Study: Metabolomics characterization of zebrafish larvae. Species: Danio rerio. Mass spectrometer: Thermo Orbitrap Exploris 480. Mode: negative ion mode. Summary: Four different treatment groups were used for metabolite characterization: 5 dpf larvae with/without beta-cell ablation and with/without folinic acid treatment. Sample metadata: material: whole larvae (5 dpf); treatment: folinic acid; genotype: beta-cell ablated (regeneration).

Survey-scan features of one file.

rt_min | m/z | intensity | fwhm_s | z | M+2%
6.66 | 183.029 | 9.3e4 | 9 | - | -
6.66 | 318.082 | 7.1e4 | 10 | - | -
6.67 | 88.004 | 4.0e5 | 7 | - | -
6.67 | 299.071 | 1.7e5 | 7 | - | -
6.67 | 204.080 | 1.3e5 | 6 | - | -
6.67 | 154.026 | 9.9e4 | 7 | - | -
6.67 | 419.118 | 9.9e4 | 7 | - | -
6.67 | 462.151 | 8.7e4 | 6 | - | -
6.67 | 285.086 | 8.5e4 | 5 | - | -
6.67 | 407.173 | 8.4e4 | 5 | - | -
6.67 | 344.040 | 7.5e4 | 7 | - | -
6.67 | 441.100 | 7.3e4 | 7 | - | -
6.67 | 429.154 | 6.6e4 | 5 | - | -
6.68 | 290.020 | 1.7e5 | 5 | - | -
6.68 | 272.056 | 1.5e5 | 7 | - | -
6.68 | 188.972 | 1.3e5 | 19 | - | -
6.68 | 368.162 | 1.0e5 | 6 | - | -
6.68 | 304.066 | 7.4e4 | 9 | - | -
6.69 | 473.165 | 4.2e5 | 6 | 1 | -
6.69 | 415.123 | 3.0e5 | 7 | 1 | -
6.69 | 201.004 | 1.9e5 | 17 | - | -
6.69 | 237.076 | 1.9e5 | 7 | - | -
6.69 | 169.081 | 1.5e5 | 14 | - | -
6.69 | 495.147 | 1.3e5 | 6 | - | -
6.69 | 173.082 | 1.2e5 | 5 | - | -
6.69 | 157.014 | 1.1e5 | 9 | - | -
6.69 | 225.057 | 8.9e4 | 5 | - | -
6.69 | 216.114 | 6.8e4 | 7 | - | -
6.69 | 390.144 | 6.6e4 | 5 | - | -
6.69 | 88.040 | 5.7e4 | 8 | - | -
6.70 | 243.068 | 2.5e5 | 5 | - | -
6.70 | 159.066 | 1.6e5 | 6 | - | -
6.70 | 192.067 | 1.2e5 | 7 | - | -
6.70 | 294.038 | 8.2e4 | 7 | - | -
6.70 | 197.032 | 6.8e4 | 4 | - | -
6.71 | 305.045 | 1.4e5 | 13 | - | -
6.71 | 246.075 | 1.2e5 | 7 | - | -
6.71 | 165.069 | 1.1e5 | 6 | - | -
6.71 | 152.060 | 1.0e5 | 5 | - | -
6.71 | 423.139 | 7.9e4 | 5 | - | -
6.71 | 417.140 | 7.4e4 | 3 | - | -
6.73 | 260.060 | 2.5e5 | 7 | 1 | -
6.73 | 172.070 | 2.4e5 | 5 | - | -
6.73 | 174.099 | 2.3e5 | 6 | - | -
6.73 | 195.992 | 1.5e5 | 6 | - | -
6.73 | 219.015 | 1.5e5 | 25 | - | -
6.73 | 386.121 | 1.4e5 | 5 | - | -
6.73 | 190.081 | 1.2e5 | 5 | - | -
6.73 | 714.192 | 8.8e4 | 6 | - | -
6.73 | 359.097 | 6.2e4 | 3 | - | -
6.74 | 191.020 | 3.1e5 | 18 | - | -
6.74 | 232.059 | 1.8e5 | 7 | - | -
6.74 | 100.934 | 1.2e5 | 17 | - | -
6.74 | 351.133 | 1.1e5 | 5 | - | -
6.74 | 103.004 | 1.1e5 | 10 | - | -
6.74 | 302.107 | 8.1e4 | 8 | - | -
6.74 | 98.079 | 6.4e4 | 5 | - | -
6.74 | 343.123 | 5.5e4 | 4 | - | -
6.75 | 88.004 | 4.0e5 | 5 | - | -
6.75 | 93.009 | 3.6e5 | 11 | - | -
6.75 | 242.078 | 2.8e5 | 7 | - | -
6.75 | 517.205 | 2.0e5 | 4 | 1 | -
6.75 | 215.067 | 1.4e5 | 5 | - | -
6.75 | 171.066 | 1.3e5 | 26 | - | -
6.75 | 248.060 | 1.1e5 | 6 | - | -
6.75 | 227.961 | 6.0e4 | 5 | - | -
6.76 | 128.035 | 5.7e5 | 5 | 1 | -
6.76 | 147.030 | 3.2e5 | 13 | 1 | -
6.76 | 301.098 | 2.7e5 | 5 | - | -
6.76 | 254.099 | 2.2e5 | 6 | - | -
6.76 | 103.015 | 1.4e5 | 58 | - | -
6.76 | 91.004 | 1.2e5 | 24 | - | -
6.76 | 171.030 | 1.2e5 | 14 | - | -
6.76 | 202.044 | 8.2e4 | 12 | - | -
6.76 | 314.019 | 7.0e4 | 6 | - | -
6.76 | 430.694 | 6.5e4 | 4 | 2 | -
6.76 | 226.115 | 6.0e4 | 11 | - | -
6.76 | 202.029 | 5.8e4 | 6 | - | -
6.77 | 317.148 | 1.5e5 | 5 | - | -
6.77 | 201.077 | 9.2e4 | 7 | - | -
6.77 | 328.188 | 6.5e4 | 14 | - | -
6.77 | 242.034 | 6.4e4 | 5 | - | -
6.77 | 231.135 | 6.4e4 | 8 | - | -
6.77 | 247.094 | 6.1e4 | 3 | - | -
6.77 | 173.004 | 5.9e4 | 9 | - | -
6.77 | 162.023 | 5.7e4 | 8 | - | -
6.78 | 297.090 | 1.1e5 | 6 | - | -
6.79 | 226.075 | 5.1e5 | 5 | - | -
6.79 | 194.906 | 2.2e5 | 9 | - | -
6.79 | 108.029 | 2.1e5 | 22 | - | -
6.79 | 271.052 | 1.4e5 | 4 | - | -
6.79 | 317.092 | 1.2e5 | 5 | - | -
6.79 | 208.935 | 1.1e5 | 5 | - | -
6.79 | 143.046 | 5.4e4 | 7 | - | -
6.80 | 269.055 | 4.5e5 | 4 | - | -
6.80 | 198.075 | 3.0e5 | 7 | 1 | -
6.80 | 196.064 | 2.9e5 | 13 | - | -
6.80 | 212.090 | 2.7e5 | 6 | 1 | -
6.80 | 283.164 | 2.6e5 | 5 | - | -
6.80 | 227.140 | 2.6e5 | 11 | 1 | -
6.80 | 233.078 | 2.2e5 | 9 | - | -
6.80 | 317.073 | 2.0e5 | 22 | - | -
6.80 | 158.082 | 1.9e5 | 7 | - | -
6.80 | 178.053 | 1.8e5 | 12 | - | -
6.80 | 268.122 | 1.8e5 | 5 | - | -
6.80 | 137.105 | 1.6e5 | 5 | - | -
6.80 | 179.038 | 1.4e5 | 64 | - | -
6.80 | 163.025 | 1.4e5 | 12 | - | -
6.80 | 149.028 | 1.2e5 | 5 | - | -
6.80 | 195.075 | 8.9e4 | 6 | - | -
6.80 | 203.067 | 8.3e4 | 4 | - | -
6.80 | 274.061 | 8.0e4 | 5 | - | -
6.80 | 324.059 | 7.9e4 | 3 | - | -
6.80 | 288.076 | 7.8e4 | 13 | - | -
6.80 | 279.076 | 7.7e4 | 3 | - | -
6.80 | 296.074 | 7.2e4 | 2 | - | -
6.80 | 280.086 | 6.6e4 | 5 | - | -
6.80 | 188.056 | 5.7e4 | 5 | - | -
6.80 | 305.081 | 5.5e4 | 3 | - | -
6.80 | 255.084 | 5.4e4 | 5 | - | -
6.80 | 241.012 | 5.3e4 | 5 | - | -
6.82 | 152.986 | 3.5e5 | 5 | - | -
6.82 | 346.066 | 2.3e5 | 9 | - | -
6.82 | 172.958 | 1.6e5 | 24 | - | -
6.82 | 187.072 | 1.5e5 | 5 | - | -
6.82 | 131.084 | 8.0e4 | 6 | - | -
6.82 | 196.090 | 6.6e4 | 5 | - | -
6.83 | 313.043 | 4.2e5 | 7 | 1 | -
6.83 | 282.941 | 1.6e5 | 5 | - | -
6.83 | 318.060 | 1.5e5 | 7 | - | -
6.83 | 194.013 | 9.4e4 | 6 | - | -
6.83 | 166.995 | 6.9e4 | 5 | - | -
6.84 | 254.090 | 1.1e5 | 5 | - | -
6.84 | 376.122 | 6.7e4 | 3 | - | -
6.85 | 359.048 | 1.0e5 | 10 | - | -
6.85 | 364.092 | 9.0e4 | 6 | - | -
6.85 | 320.098 | 8.1e4 | 7 | - | -
6.86 | 426.109 | 4.5e5 | 5 | 1 | -
6.86 | 183.016 | 3.1e5 | 6 | - | -
6.86 | 166.003 | 1.3e5 | 5 | - | -
6.86 | 124.015 | 1.1e5 | 4 | - | -
6.86 | 249.024 | 7.9e4 | 5 | - | -
6.86 | 425.059 | 6.7e4 | 5 | - | -
6.86 | 369.032 | 5.4e4 | 8 | - | -
6.87 | 357.031 | 4.4e5 | 5 | 1 | -
6.87 | 168.018 | 4.3e5 | 6 | 1 | -
6.87 | 334.042 | 1.2e5 | 7 | - | -
6.87 | 122.000 | 1.0e5 | 5 | - | -
6.87 | 333.034 | 1.0e5 | 4 | - | -
6.87 | 217.119 | 8.0e4 | 12 | - | -
6.87 | 273.109 | 6.2e4 | 5 | - | -
6.87 | 131.046 | 6.0e4 | 5 | - | -
6.88 | 381.124 | 1.2e5 | 5 | - | -
6.88 | 286.098 | 8.2e4 | 6 | - | -
6.88 | 521.747 | 8.2e4 | 6 | 2 | -
6.88 | 235.008 | 8.0e4 | 4 | - | -
6.88 | 411.127 | 6.9e4 | 5 | - | -
6.88 | 202.091 | 6.3e4 | 14 | - | -
6.90 | 266.946 | 1.7e5 | 8 | - | -
6.90 | 187.109 | 1.5e5 | 13 | - | -
6.90 | 450.113 | 9.8e4 | 5 | - | -
6.90 | 424.122 | 7.2e4 | 5 | - | -
6.90 | 313.060 | 7.0e4 | 5 | - | -
6.90 | 455.129 | 6.4e4 | 5 | - | -
6.90 | 143.071 | 5.5e4 | 20 | - | -
6.90 | 118.016 | 5.4e4 | 8 | - | -
6.90 | 528.755 | 5.4e4 | 9 | - | -
6.91 | 289.061 | 1.4e5 | 4 | - | -
6.91 | 179.029 | 8.2e4 | 6 | - | -
6.91 | 283.130 | 5.3e4 | 4 | - | -
6.92 | 119.026 | 2.0e5 | 5 | - | -
6.92 | 369.069 | 1.9e5 | 13 | - | -
6.92 | 103.022 | 1.6e5 | 5 | - | -
6.92 | 123.037 | 1.2e5 | 6 | - | -
6.92 | 130.094 | 8.5e4 | 8 | - | -
6.92 | 311.043 | 6.5e4 | 4 | - | -
6.93 | 117.019 | 5.8e5 | 6 | 1 | -
6.93 | 76.040 | 5.5e5 | 5 | - | -
6.93 | 220.958 | 1.1e5 | 5 | - | -
6.94 | 210.089 | 2.8e5 | 6 | 1 | -
6.94 | 333.117 | 2.8e5 | 5 | - | -
6.94 | 201.026 | 1.5e5 | 22 | - | -
6.94 | 473.262 | 1.2e5 | 7 | - | -
6.94 | 222.077 | 8.2e4 | 5 | - | -
6.94 | 372.214 | 5.4e4 | 9 | - | -
6.95 | 429.235 | 3.2e5 | 7 | 1 | -
6.95 | 386.083 | 1.5e5 | 4 | - | -
6.95 | 110.072 | 1.3e5 | 4 | - | -
6.96 | 295.998 | 5.1e5 | 5 | - | -
6.96 | 318.113 | 2.1e5 | 3 | - | -
6.96 | 420.102 | 1.8e5 | 5 | - | -
6.96 | 496.228 | 1.6e5 | 3 | - | -
6.96 | 253.111 | 1.1e5 | 5 | - | -
6.96 | 375.117 | 1.0e5 | 5 | - | -
6.97 | 152.083 | 6.0e5 | 5 | 1 | -
6.97 | 415.135 | 3.9e5 | 4 | 1 | -
6.97 | 242.078 | 2.5e5 | 5 | - | -
6.97 | 102.020 | 1.9e5 | 9 | - | -
6.97 | 105.019 | 1.7e5 | 30 | - | -
6.97 | 145.051 | 1.6e5 | 11 | - | -
